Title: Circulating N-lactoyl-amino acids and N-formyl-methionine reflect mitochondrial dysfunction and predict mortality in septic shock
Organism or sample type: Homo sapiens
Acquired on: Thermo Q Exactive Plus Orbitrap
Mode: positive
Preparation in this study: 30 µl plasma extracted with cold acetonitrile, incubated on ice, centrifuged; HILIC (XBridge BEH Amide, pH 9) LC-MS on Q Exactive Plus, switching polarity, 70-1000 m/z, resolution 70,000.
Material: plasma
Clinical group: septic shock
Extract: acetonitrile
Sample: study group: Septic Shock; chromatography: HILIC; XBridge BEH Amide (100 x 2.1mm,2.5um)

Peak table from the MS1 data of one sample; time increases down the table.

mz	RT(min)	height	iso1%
112.051	2.98	3.2e5	-
552.686	2.98	2.2e5	-
100.112	2.98	1.5e5	-
797.497	2.98	1.3e5	89
119.068	2.98	1.3e5	-
582.245	2.98	1.1e5	-
841.524	2.98	1.0e5	-
474.166	2.98	9.7e4	-
297.167	2.98	8.6e4	-
248.059	3.00	1.2e6	-
472.303	3.00	6.0e5	30
122.081	3.00	4.9e5	-
532.243	3.00	2.6e5	38
718.403	3.00	2.4e5	44
488.277	3.00	2.1e5	-
475.170	3.00	1.9e5	-
269.078	3.00	1.8e5	-
567.361	3.00	1.6e5	-
819.510	3.00	8.8e4	-
128.107	3.00	8.4e4	-
583.254	3.02	9.2e5	37
195.076	3.02	8.9e5	10
283.103	3.02	7.3e5	11
181.069	3.02	1.8e5	-
382.159	3.02	1.1e5	-
526.264	3.02	1.0e5	-
121.028	3.02	9.7e4	-
303.095	3.02	8.6e4	-
468.351	3.02	8.5e4	-
551.187	3.02	8.5e4	-
312.217	3.04	1.4e6	18
120.044	3.04	1.0e6	8
293.147	3.04	7.0e5	15
308.085	3.04	2.8e5	-
308.185	3.04	2.5e5	21
321.059	3.04	2.1e5	-
303.170	3.04	2.1e5	-
270.041	3.04	1.7e5	-
581.702	3.04	1.6e5	-
581.239	3.04	1.4e5	-
341.156	3.04	1.1e5	-
122.027	3.04	1.1e5	-
458.202	3.04	1.1e5	-
309.121	3.04	1.0e5	-
141.139	3.04	7.9e4	-
305.085	3.06	6.1e5	14
246.108	3.06	5.3e5	-
228.030	3.06	4.4e5	-
206.048	3.06	3.1e5	-
665.245	3.06	2.6e5	40
759.287	3.06	2.2e5	47
687.227	3.06	1.8e5	39
186.051	3.06	1.7e5	-
146.027	3.06	1.5e5	-
596.712	3.06	1.3e5	-
218.175	3.06	1.3e5	-
291.071	3.06	1.1e5	-
324.059	3.06	9.3e4	-
359.125	3.06	8.6e4	-
138.074	3.06	8.3e4	-
863.536	3.06	8.0e4	-
257.149	3.08	4.6e5	13
279.131	3.08	3.9e5	-
335.067	3.08	1.4e5	-
167.056	3.08	1.4e5	-
405.152	3.08	1.1e5	-
489.153	3.08	8.2e4	-
251.102	3.10	3.2e5	13
164.037	3.10	2.7e5	-
280.115	3.10	2.0e5	-
267.074	3.10	1.8e5	-
305.197	3.10	1.5e5	-
273.085	3.10	1.2e5	-
275.142	3.10	1.1e5	-
161.132	3.10	1.1e5	-
176.038	3.10	1.0e5	-
479.118	3.10	1.0e5	-
418.137	3.10	1.0e5	-
181.061	3.10	8.9e4	-
396.155	3.10	8.5e4	-
345.133	3.10	8.2e4	-
437.120	3.12	4.9e5	24
224.029	3.12	1.9e5	-
159.028	3.12	1.8e5	-
402.285	3.12	1.8e5	-
160.120	3.12	1.2e5	-
104.992	3.12	1.2e5	-
117.070	3.12	1.1e5	-
206.126	3.12	8.5e4	-
174.022	3.14	1.4e6	7
137.046	3.14	1.1e6	-
379.193	3.16	1.1e6	16
134.096	3.16	3.4e5	-
443.128	3.16	1.6e5	-
152.107	3.16	1.4e5	-
420.203	3.16	1.2e5	-
360.166	3.18	1.5e6	15
257.113	3.18	1.1e6	11
303.108	3.18	6.5e5	-
306.170	3.18	4.4e5	26
399.202	3.18	2.9e5	-
396.163	3.18	2.7e5	-
250.104	3.18	2.7e5	-
274.201	3.18	2.4e5	-
357.212	3.18	1.8e5	-
138.055	3.18	1.6e5	-
522.354	3.18	1.3e5	-
475.210	3.20	5.8e5	-
113.034	3.20	4.4e5	-
370.172	3.22	1.1e6	-
172.119	3.22	8.4e5	-
152.022	3.22	4.3e5	-
193.163	3.22	2.8e5	-
114.041	3.22	2.5e5	-
332.243	3.24	1.4e6	24
100.076	3.24	9.8e5	-
208.133	3.24	6.1e5	-
86.071	3.24	3.6e5	-
534.206	3.24	1.8e5	-
170.092	3.24	1.8e5	-
307.065	3.26	4.9e5	-
400.269	3.26	2.6e5	-
194.006	3.26	1.4e5	-
426.143	3.26	1.3e5	-
153.058	3.28	2.4e5	-
72.044	3.28	1.7e5	-
420.124	3.28	1.5e5	-
309.062	3.28	1.0e5	-
226.082	3.30	1.2e6	15
268.104	3.30	9.4e5	-
86.071	3.30	5.4e5	-
371.167	3.30	4.5e5	-
99.043	3.30	3.9e5	-
302.196	3.30	2.5e5	-
603.265	3.30	2.5e5	-
155.093	3.30	2.4e5	-
370.208	3.30	2.1e5	-
104.107	3.30	1.5e5	-
476.213	3.30	1.3e5	-
71.048	3.30	1.1e5	-
512.224	3.32	1.4e6	28
118.086	3.32	1.3e6	-
112.050	3.32	6.2e5	-
279.131	3.32	4.1e5	-
284.185	3.32	3.1e5	-
114.056	3.33	1.2e6	-
102.066	3.33	1.8e5	-
425.189	3.35	7.3e5	-
356.192	3.35	2.4e5	-
330.227	3.37	8.0e5	24
255.145	3.37	3.9e5	-
80.948	3.37	2.8e5	-
358.208	3.37	2.2e5	-
373.273	3.39	3.8e5	-
96.044	3.39	3.2e5	-
355.263	3.39	2.9e5	-
167.045	3.39	2.3e5	-
146.027	3.39	1.8e5	-
269.074	3.39	1.5e5	-
167.070	3.39	1.5e5	-
122.096	3.39	1.2e5	-
248.059	3.39	8.9e4	-
180.088	3.41	1.1e6	-
164.037	3.41	3.5e5	-
206.048	3.41	3.4e5	-
101.035	3.41	1.3e5	-
105.034	3.43	4.2e5	-
157.061	3.43	1.9e5	-
122.027	3.43	1.5e5	-
119.085	3.43	1.2e5	-
346.204	3.43	9.6e4	-
191.053	3.43	9.6e4	-
128.107	3.43	8.6e4	-
264.196	3.43	7.9e4	-
205.122	3.45	1.3e6	-
257.149	3.45	8.7e5	14
251.102	3.45	6.7e5	15
263.103	3.45	5.0e5	-
91.054	3.45	4.6e5	-
114.107	3.45	4.1e5	-
229.082	3.45	4.0e5	-
194.118	3.45	2.9e5	-
181.061	3.45	2.7e5	-
160.133	3.45	2.7e5	-
402.285	3.45	2.7e5	27
133.049	3.45	2.3e5	-
211.071	3.45	2.2e5	-
272.185	3.45	2.0e5	-
229.097	3.45	1.8e5	-
97.028	3.45	1.8e5	-
156.077	3.45	1.8e5	-
111.055	3.45	1.7e5	-
114.128	3.45	1.5e5	-
152.057	3.45	1.5e5	-
220.137	3.45	1.5e5	-
278.069	3.45	1.4e5	-
535.196	3.45	1.1e5	-
190.107	3.45	8.9e4	-
518.170	3.45	8.3e4	-
155.081	3.45	8.2e4	-
